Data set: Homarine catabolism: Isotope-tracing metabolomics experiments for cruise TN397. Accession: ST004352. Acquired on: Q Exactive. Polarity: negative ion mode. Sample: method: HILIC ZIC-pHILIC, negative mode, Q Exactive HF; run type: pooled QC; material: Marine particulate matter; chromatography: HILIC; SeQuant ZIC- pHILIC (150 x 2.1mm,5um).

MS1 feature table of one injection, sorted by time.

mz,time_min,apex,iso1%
121.040,18.47,2.9e5,-
119.024,18.47,2.4e5,-
116.024,18.47,2.3e5,-
152.046,18.47,2.0e5,-
144.056,18.47,1.8e5,-
146.035,18.47,1.7e5,-
84.019,18.47,1.6e5,-
187.062,18.47,1.6e5,-
133.040,18.47,1.6e5,-
139.050,18.47,1.4e5,-
123.019,18.47,1.1e5,-
61.036,18.47,8.5e4,-
225.089,18.47,7.7e4,-
117.045,18.47,7.1e4,-
93.045,18.47,6.1e4,-
115.029,18.47,5.4e4,-
61.017,18.52,3.2e5,-
76.987,18.53,3.8e5,-
61.001,18.53,1.8e5,-
107.037,18.53,6.7e4,-
171.138,18.56,5.5e4,-
116.927,18.58,3.9e5,-
80.916,18.61,4.9e5,-
78.918,18.61,3.8e5,-
166.054,18.61,2.7e5,-
134.894,18.61,2.5e5,-
160.062,18.61,1.1e5,-
94.040,18.61,9.9e4,-
179.057,18.61,8.6e4,-
126.030,18.61,7.4e4,-
185.083,18.61,6.9e4,-
205.159,18.61,6.0e4,-
103.039,18.61,5.2e4,-
66.008,18.63,6.1e5,-
148.051,18.63,6.1e5,-
120.056,18.63,6.0e5,-
131.035,18.63,5.4e5,-
163.062,18.63,5.1e5,-
111.055,18.63,3.9e5,-
157.051,18.63,3.6e5,-
108.019,18.63,3.6e5,-
159.067,18.63,3.0e5,-
175.062,18.63,2.8e5,-
147.067,18.63,2.5e5,-
84.019,18.63,2.4e5,-
61.115,18.63,2.4e5,-
189.078,18.63,1.9e5,-
187.062,18.63,1.8e5,-
161.046,18.63,1.6e5,-
144.056,18.63,1.5e5,-
140.046,18.63,1.5e5,-
216.089,18.63,1.4e5,-
139.050,18.63,1.4e5,-
108.056,18.63,1.4e5,-
166.061,18.63,1.1e5,-
127.050,18.63,1.1e5,-
154.061,18.63,8.6e4,-
95.060,18.63,8.5e4,-
213.074,18.63,8.2e4,-
158.071,18.63,7.9e4,-
180.077,18.63,5.2e4,-
93.008,18.72,4.7e5,-
186.078,18.72,2.8e5,-
149.046,18.72,2.7e5,-
172.062,18.72,1.6e5,-
191.057,18.72,1.1e5,-
97.003,18.72,6.4e4,-
159.030,18.72,5.8e4,-
91.021,18.75,2.5e5,-
117.018,18.75,1.0e5,-
260.861,18.76,6.4e4,-
158.035,18.76,5.7e4,-
118.004,18.76,5.4e4,-
121.029,18.78,1.9e5,-
78.918,18.78,1.7e5,-
78.958,18.78,1.2e5,-
158.925,18.79,4.4e5,-
61.115,18.79,2.4e5,-
61.036,18.83,1.2e5,-
116.034,18.83,7.1e4,-
90.009,18.84,4.0e5,-
189.078,18.84,1.8e5,-
138.931,18.84,1.8e5,-
133.040,18.84,1.7e5,-
116.024,18.84,1.7e5,-
132.019,18.84,6.9e4,-
158.046,18.84,6.9e4,-
211.912,18.84,5.9e4,-
200.094,18.84,5.8e4,-
125.071,18.84,5.0e4,-
194.905,18.86,5.0e4,-
191.057,18.87,6.9e4,-
137.054,18.87,5.7e4,-
162.078,18.87,4.9e4,-
107.037,18.93,7.4e4,-
61.037,18.95,7.1e4,-
76.987,18.96,5.9e5,-
115.029,18.96,9.0e4,-
169.051,18.96,7.3e4,-
155.035,18.96,6.8e4,-
